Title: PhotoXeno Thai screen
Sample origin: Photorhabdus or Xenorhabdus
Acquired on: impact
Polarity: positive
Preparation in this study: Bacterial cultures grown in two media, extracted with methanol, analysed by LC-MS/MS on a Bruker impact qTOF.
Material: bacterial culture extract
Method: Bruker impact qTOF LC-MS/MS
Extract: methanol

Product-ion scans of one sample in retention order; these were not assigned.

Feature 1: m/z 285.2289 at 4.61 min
|m/z|相対強度 [%]|
|:---|:---|
|100.074|5|
|100.110|5|
|114.090|100|
|115.094|6|
|131.128|4|
|141.113|7|
|142.086|56|
|143.089|4|
|185.165|11|
|213.160|22|
|221.092|8|
|227.186|13|
|244.213|48|
|245.216|7|

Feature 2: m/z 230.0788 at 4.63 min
|m/z|相対強度 [%]|
|:---|:---|
|98.059|24|
|98.095|54|
|99.078|27|
|103.053|34|
|114.055|33|
|116.107|26|
|118.065|20|
|118.941|19|
|120.079|24|
|125.071|21|
|128.950|24|
|130.064|27|
|131.050|53|
|132.065|100|
|132.083|26|
|137.069|18|
|139.082|18|
|149.104|22|
|155.059|28|
|156.068|26|
|181.098|55|
|183.055|26|

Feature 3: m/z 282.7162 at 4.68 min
|m/z|相対強度 [%]|
|:---|:---|
|114.090|100|
|115.094|6|
|142.086|31|
|213.160|6|
|227.187|5|
|244.213|17|

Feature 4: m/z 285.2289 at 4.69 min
|m/z|相対強度 [%]|
|:---|:---|
|100.111|15|
|112.086|9|
|114.090|100|
|115.094|6|
|128.106|7|
|141.113|7|
|142.086|65|
|185.165|12|
|213.160|21|
|221.093|7|
|227.184|9|
|244.213|42|
|245.216|5|

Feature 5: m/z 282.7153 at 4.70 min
|m/z|相対強度 [%]|
|:---|:---|
|100.111|8|
|112.086|12|
|114.090|100|
|115.093|6|
|128.106|8|
|141.113|5|
|142.086|67|
|143.089|5|
|156.101|6|
|185.165|9|
|213.160|22|
|227.182|4|
|244.213|33|

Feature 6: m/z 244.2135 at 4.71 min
|m/z|相対強度 [%]|
|:---|:---|
|95.048|4|
|98.059|5|
|100.110|8|
|103.053|21|
|104.057|5|
|105.069|100|
|106.072|11|
|120.080|12|
|121.086|4|
|122.094|6|
|130.065|6|
|130.999|4|
|148.076|9|
|154.070|5|
|196.080|8|

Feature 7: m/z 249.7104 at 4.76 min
|m/z|相対強度 [%]|
|:---|:---|
|100.111|22|
|103.053|15|
|105.069|100|
|106.072|8|
|110.070|9|
|115.053|7|
|118.064|13|
|120.081|5|
|130.064|16|
|132.079|16|
|139.086|5|
|142.065|5|
|146.060|10|
|147.092|6|
|159.091|14|
|170.060|6|
|188.070|9|
|205.134|36|
|206.135|6|
|207.112|5|
|228.065|8|
|235.107|9|

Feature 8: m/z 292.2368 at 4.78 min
|m/z|相対強度 [%]|
|:---|:---|
|100.111|100|
|101.114|7|
|114.090|34|
|128.106|29|
|141.112|4|
|142.085|22|
|156.102|13|
|185.165|5|
|213.160|7|
|227.180|8|
|244.213|32|
|246.076|8|

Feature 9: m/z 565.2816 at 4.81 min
|m/z|相対強度 [%]|
|:---|:---|
|113.059|2|
|128.072|3|
|129.101|3|
|138.097|3|
|139.087|4|
|149.083|3|
|169.131|3|
|236.122|6|
|258.133|6|
|265.133|2|
|270.187|3|
|280.113|4|
|292.236|2|
|308.158|4|
|331.142|3|
|335.127|3|
|341.055|3|
|347.063|3|
|407.035|3|
|427.309|3|
|563.431|3|
|565.283|100|

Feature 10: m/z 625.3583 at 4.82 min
|m/z|相対強度 [%]|
|:---|:---|
|156.989|7|
|169.096|6|
|258.135|8|
|260.140|6|
|268.160|13|
|365.150|5|
|366.197|100|
|367.203|36|
|368.209|8|
|409.291|6|
|495.938|6|
|508.604|6|
|543.225|7|
|548.895|6|
|558.811|6|
|591.804|5|
|621.348|7|
|622.188|5|
|622.239|6|
|622.272|6|
|623.247|7|
|625.363|28|

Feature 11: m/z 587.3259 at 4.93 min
|m/z|相対強度 [%]|
|:---|:---|
|99.043|10|
|111.043|8|
|129.053|5|
|133.085|30|
|155.070|13|
|177.113|12|
|199.095|6|
|244.211|5|
|340.261|7|
|583.465|7|
|584.471|4|
|585.288|100|
|585.347|6|

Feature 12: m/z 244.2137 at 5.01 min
|m/z|相対強度 [%]|
|:---|:---|
|95.084|11|
|98.058|5|
|103.053|17|
|105.069|100|
|106.072|17|
|107.083|4|
|109.099|5|
|110.070|46|
|120.080|11|
|135.055|6|
|154.072|7|
